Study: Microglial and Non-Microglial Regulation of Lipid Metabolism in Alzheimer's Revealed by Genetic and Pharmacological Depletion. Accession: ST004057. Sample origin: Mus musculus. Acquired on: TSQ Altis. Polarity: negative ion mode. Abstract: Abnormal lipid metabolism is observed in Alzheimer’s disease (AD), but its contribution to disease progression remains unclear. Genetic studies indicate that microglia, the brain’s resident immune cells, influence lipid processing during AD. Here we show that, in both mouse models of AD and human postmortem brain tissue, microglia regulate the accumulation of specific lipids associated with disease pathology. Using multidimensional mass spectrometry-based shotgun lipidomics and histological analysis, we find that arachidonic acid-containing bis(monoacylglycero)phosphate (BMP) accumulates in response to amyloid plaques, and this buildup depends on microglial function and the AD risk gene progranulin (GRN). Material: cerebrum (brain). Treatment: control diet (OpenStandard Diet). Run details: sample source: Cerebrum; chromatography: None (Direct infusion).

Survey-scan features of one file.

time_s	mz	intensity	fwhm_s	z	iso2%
22	636.4	2.0e4	4	-	-
22	985.2	1.9e4	11	-	-
22	695.5	3.4e4	9	-	-
22	963.9	3.0e4	12	-	-
22	903.5	2.9e4	4	-	-
22	603.4	2.9e4	22	-	-
22	937.5	2.8e4	10	-	-
22	853.4	2.3e4	11	-	-
22	960.1	1.6e4	7	-	-
23	784.7	6.6e4	16	-	-
23	827.5	6.4e4	9	-	-
23	804.9	5.0e4	13	-	-
23	938.6	3.5e4	10	-	-
23	971.4	3.2e4	10	-	-
23	707.5	3.1e4	10	-	-
23	954.6	2.8e4	18	-	-
23	635.6	2.7e4	4	-	-
23	962.6	2.7e4	6	-	-
23	683.9	2.6e4	6	-	-
23	683.0	2.5e4	3	-	-
24	877.8	3.8e4	20	-	-
24	869.7	3.5e4	8	-	-
24	968.7	2.9e4	4	-	-
24	985.8	2.8e4	9	-	-
24	667.4	2.8e4	6	-	-
24	980.8	2.7e4	17	-	-
24	932.0	2.6e4	8	-	-
24	966.3	2.4e4	3	-	-
24	910.9	2.2e4	5	-	-
24	803.0	2.0e4	6	-	-
25	734.5	3.8e4	8	-	-
25	936.2	2.7e4	9	-	-
25	952.4	2.5e4	3	-	-
26	771.6	4.4e4	27	-	-
26	944.5	4.0e4	10	-	-
26	856.7	4.0e4	8	-	-
26	899.6	3.2e4	7	-	-
26	853.8	3.0e4	9	-	-
26	957.5	3.0e4	6	-	-
26	987.0	2.9e4	15	-	-
26	993.8	2.7e4	7	-	-
26	624.3	2.7e4	9	-	-
26	985.5	2.6e4	8	-	-
26	607.4	2.6e4	12	-	-
26	941.0	2.4e4	16	-	-
26	846.6	6.4e4	18	-	-
26	866.6	5.3e4	16	-	-
26	909.2	4.0e4	4	-	-
26	988.6	3.1e4	14	1	-
26	601.7	3.1e4	10	-	-
26	937.0	2.9e4	6	-	-
26	692.3	2.8e4	17	-	-
26	961.6	2.7e4	10	-	-
26	666.9	2.5e4	20	-	-
26	981.8	2.2e4	21	-	-
27	927.4	3.6e4	6	-	-
27	874.5	3.3e4	12	-	-
27	715.6	3.2e4	9	-	-
27	873.6	3.0e4	24	-	-
27	850.2	2.9e4	8	-	-
27	652.4	2.9e4	15	-	-
27	690.9	2.5e4	9	-	-
27	620.0	2.5e4	6	-	-
27	921.9	2.2e4	11	-	-
27	662.8	2.0e4	6	-	-
28	906.1	5.3e4	15	-	-
28	737.2	4.3e4	10	-	-
28	946.1	3.4e4	3	-	-
28	959.2	2.8e4	7	-	-
28	967.3	2.0e4	6	-	-
29	797.2	6.1e4	9	-	-
29	653.4	4.0e4	7	-	-
29	696.5	4.0e4	14	-	-
29	926.6	3.5e4	7	-	-
29	983.7	3.5e4	14	-	-
29	871.6	3.3e4	11	-	-
29	855.4	3.3e4	20	-	-
29	944.0	3.0e4	3	-	-
29	950.1	2.7e4	6	-	-
29	714.7	2.7e4	5	-	-
30	904.6	4.4e4	30	-	-
30	998.9	4.0e4	5	-	-
30	662.4	2.8e4	8	-	-
30	611.2	2.7e4	6	-	-
30	917.3	2.4e4	18	-	-
30	898.2	2.3e4	6	-	-
30	927.1	2.0e4	5	-	-
31	913.6	4.1e4	26	-	-
31	967.5	3.2e4	21	-	-
31	953.9	2.3e4	6	-	-
31	934.8	2.3e4	10	-	-
31	986.3	2.1e4	6	-	-
31	830.0	2.0e4	3	-	-
31	947.9	1.6e4	8	-	-
31	757.5	4.7e4	17	-	-
31	694.1	4.0e4	7	-	-
31	611.4	3.8e4	18	-	-
31	950.7	3.0e4	16	-	-
31	936.5	2.9e4	14	-	-
31	962.6	2.7e4	12	-	-
31	629.9	1.7e4	6	-	-
31	869.8	1.6e4	4	-	-
32	620.4	4.7e4	5	-	-
32	882.8	4.7e4	10	-	-
32	654.4	3.3e4	22	-	-
32	939.4	3.2e4	18	-	-
32	941.6	2.8e4	24	-	-
32	971.9	2.7e4	8	-	-
32	667.9	2.1e4	8	-	-
32	937.8	2.0e4	8	-	-
33	805.6	6.2e4	30	-	-
33	718.5	4.4e4	20	-	-
33	824.2	3.7e4	4	-	-
33	991.7	3.4e4	6	-	-
33	713.7	3.4e4	3	-	-
33	990.1	2.5e4	23	-	-
33	996.3	2.2e4	8	-	-
34	923.5	3.9e4	18	-	-
34	948.5	3.1e4	16	-	-
34	853.1	2.7e4	9	-	-
34	977.1	2.0e4	6	-	-
34	933.8	1.4e4	6	-	-
35	965.5	3.9e4	10	1	-
35	945.5	3.7e4	14	-	-
35	901.4	3.2e4	10	1	-
35	644.5	2.6e4	23	-	-
35	978.3	2.5e4	6	-	-
35	903.9	2.5e4	14	-	-
35	957.0	2.4e4	6	-	-
35	827.3	6.4e4	6	-	-
35	830.6	5.7e4	17	-	-
35	831.5	5.5e4	10	-	-
35	854.5	3.7e4	9	-	-
35	893.7	3.4e4	22	-	-
35	978.8	3.0e4	14	-	-
35	971.6	2.7e4	6	1	-
35	712.8	2.3e4	7	-	-
35	980.4	2.1e4	25	-	-
35	612.0	1.8e4	8	-	-
36	741.7	3.7e4	5	-	-
37	783.7	6.3e4	4	-	-
37	705.4	5.3e4	7	-	-
37	997.4	3.1e4	23	1	-
37	924.0	3.0e4	5	-	-
37	961.4	2.9e4	8	-	-
37	629.1	2.6e4	6	-	-
37	993.0	2.0e4	14	-	-
37	830.0	1.5e4	6	-	-
38	707.5	3.1e4	18	-	-
38	929.6	3.0e4	15	-	-
38	963.3	2.4e4	22	-	-
38	932.7	2.2e4	10	-	-
39	870.7	5.6e4	18	-	-
39	874.8	3.4e4	6	-	-
39	992.6	3.3e4	6	-	-
39	669.6	3.2e4	5	-	-
39	955.5	2.6e4	18	-	-
39	999.0	2.5e4	6	-	-
39	863.7	8.0e4	18	-	-
39	675.5	4.9e4	31	-	-
39	641.5	3.7e4	8	-	-
39	994.6	3.3e4	10	-	-
39	660.5	2.9e4	31	-	-
39	984.5	2.8e4	9	-	-
39	927.3	2.6e4	10	-	-
39	977.6	2.6e4	10	-	-
39	671.1	2.4e4	7	-	-
40	909.5	4.3e4	9	-	-
40	624.5	3.6e4	7	-	-
40	974.9	2.8e4	11	-	-
40	931.0	2.3e4	10	-	-
41	897.5	4.1e4	6	-	-
41	691.5	3.9e4	20	-	-
41	941.3	3.4e4	10	-	-
41	931.6	2.5e4	22	-	-
41	604.1	2.5e4	7	-	-
42	807.8	6.3e4	14	-	-
42	843.6	4.4e4	11	-	-
42	644.7	3.4e4	6	-	-
42	900.5	3.0e4	14	-	-
42	735.1	2.8e4	7	-	-
42	635.2	2.5e4	4	-	-
42	683.8	1.8e4	5	-	-
43	859.6	5.0e4	18	-	-
43	905.3	3.5e4	6	-	-
43	829.6	3.1e4	7	-	-
43	934.8	2.4e4	5	-	-
43	853.6	4.3e4	9	-	-
43	918.7	4.2e4	6	-	-
43	911.6	3.4e4	16	-	-
43	950.4	2.9e4	14	-	-
43	922.9	2.5e4	6	-	-
44	939.9	3.1e4	6	-	-
44	980.3	2.8e4	6	-	-
44	978.7	2.8e4	4	-	-
44	856.1	2.4e4	14	-	-
45	970.6	4.0e4	10	1	-
45	626.3	2.8e4	6	-	-
45	956.0	2.8e4	7	-	-
45	908.4	2.7e4	10	-	-
45	992.6	2.5e4	5	-	-
46	906.7	6.5e4	25	-	-
46	801.6	4.3e4	14	-	-
46	708.1	4.0e4	6	-	-
46	771.9	3.8e4	6	-	-
46	983.1	3.4e4	13	-	-
46	932.5	3.0e4	12	-	-
46	964.7	2.7e4	30	-	-
46	860.0	2.3e4	8	-	-
46	929.2	2.2e4	8	-	-
47	843.9	3.6e4	4	-	-
47	714.3	3.6e4	5	-	-
47	913.9	3.1e4	6	-	-
47	899.8	2.9e4	18	-	-
47	901.2	2.8e4	6	-	-
47	988.9	2.6e4	9	-	-
47	664.2	1.4e4	13	-	-
47	951.5	4.1e4	6	-	-
47	925.0	3.9e4	10	-	-
47	736.2	3.3e4	11	-	-
47	873.1	2.4e4	5	-	-
48	787.8	4.7e4	8	-	-
48	903.5	3.4e4	16	-	-
48	931.8	3.3e4	10	-	-
48	997.1	3.2e4	6	-	-
48	938.4	2.8e4	6	-	-
48	601.1	2.5e4	6	-	-
48	650.8	2.3e4	7	-	-
49	666.4	4.1e4	13	-	-
49	785.9	3.6e4	8	-	-
49	648.2	3.2e4	8	-	-
49	958.5	2.6e4	10	-	-
49	984.2	2.3e4	6	-	-
49	972.1	2.2e4	6	-	-
50	988.4	4.0e4	8	-	-
50	992.9	3.6e4	6	1	-
50	674.7	3.4e4	10	-	-
50	950.7	3.2e4	6	-	-
50	928.6	2.9e4	23	-	-
50	954.0	2.5e4	6	-	-
51	862.2	5.6e4	7	-	-
51	800.8	5.5e4	11	-	-
51	947.5	3.7e4	22	-	-
51	876.1	3.3e4	7	-	-
51	977.2	3.1e4	17	-	-
51	830.4	3.1e4	6	-	-
51	912.1	2.7e4	5	-	-
51	991.2	2.5e4	7	-	-
51	922.3	2.5e4	6	-	-
51	760.0	4.3e4	5	-	-
51	925.9	2.3e4	7	-	-
51	924.1	2.0e4	9	-	-
51	733.8	1.9e4	8	-	-
52	909.1	2.8e4	9	-	-
52	929.3	2.1e4	3	-	-
52	957.9	1.7e4	5	-	-
53	930.9	5.1e4	6	-	-
53	905.4	4.5e4	4	-	-
53	973.9	2.8e4	10	-	-
53	871.9	2.0e4	6	-	-
54	813.6	6.7e4	8	-	-
54	985.4	3.7e4	8	-	-
54	878.9	3.6e4	6	-	-
54	983.7	2.9e4	10	-	-
55	882.9	5.3e4	8	-	-
55	956.6	3.5e4	10	-	-
55	616.5	2.8e4	10	-	-
55	715.4	4.4e4	18	-	-
55	898.7	4.3e4	9	-	-
55	962.8	2.9e4	10	-	-
55	929.7	2.6e4	5	-	-
56	904.1	4.4e4	7	-	-
57	928.8	2.5e4	6	-	-
59	995.6	3.5e4	16	-	-
